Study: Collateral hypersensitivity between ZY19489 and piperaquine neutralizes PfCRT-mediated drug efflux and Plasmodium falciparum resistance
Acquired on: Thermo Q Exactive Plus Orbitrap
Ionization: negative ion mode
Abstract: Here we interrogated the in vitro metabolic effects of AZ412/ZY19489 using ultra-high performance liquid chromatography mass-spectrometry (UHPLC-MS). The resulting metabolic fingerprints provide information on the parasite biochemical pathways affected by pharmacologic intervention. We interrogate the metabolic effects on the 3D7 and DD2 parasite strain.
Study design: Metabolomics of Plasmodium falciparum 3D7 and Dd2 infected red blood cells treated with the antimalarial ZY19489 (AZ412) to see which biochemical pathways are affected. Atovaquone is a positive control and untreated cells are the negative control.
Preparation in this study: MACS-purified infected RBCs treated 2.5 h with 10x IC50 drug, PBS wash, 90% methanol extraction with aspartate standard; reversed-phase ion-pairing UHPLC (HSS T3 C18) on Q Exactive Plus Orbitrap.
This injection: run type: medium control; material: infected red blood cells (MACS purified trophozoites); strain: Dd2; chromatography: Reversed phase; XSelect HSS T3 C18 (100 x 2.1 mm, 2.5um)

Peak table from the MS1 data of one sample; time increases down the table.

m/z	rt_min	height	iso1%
183.028	12.71	1.1e5	-
207.049	12.71	6.5e4	-
175.025	12.71	6.5e4	-
155.072	12.76	5.8e5	-
142.051	12.76	1.1e5	-
173.101	12.79	1.1e5	-
235.073	12.80	1.8e5	11
200.166	12.82	1.4e5	-
246.171	12.86	1.7e5	-
112.004	12.86	1.2e5	-
218.103	12.89	9.6e4	-
155.072	12.90	5.9e5	-
169.048	12.90	5.4e5	7
212.166	12.90	2.3e5	-
191.093	12.93	4.8e5	-
169.049	12.96	5.1e5	-
210.150	12.97	3.0e5	-
115.004	12.97	1.6e5	-
154.015	12.98	1.3e5	-
161.082	12.98	7.4e4	-
159.103	12.99	6.4e5	-
157.087	12.99	4.4e5	-
144.067	12.99	1.8e5	-
261.134	12.99	6.6e4	-
169.049	13.02	5.2e5	-
155.072	13.08	6.3e5	-
151.020	13.08	1.7e5	-
196.026	13.08	1.5e5	-
197.023	13.08	1.5e5	-
150.024	13.08	1.2e5	-
247.073	13.14	1.3e5	14
205.033	13.15	9.9e4	-
168.067	13.21	4.9e5	9
159.030	13.21	3.3e5	6
292.096	13.27	7.7e4	-
234.135	13.28	9.8e4	-
189.077	13.30	1.4e5	-
344.281	13.32	1.2e5	20
345.121	13.32	8.5e4	19
131.035	13.34	2.1e5	6
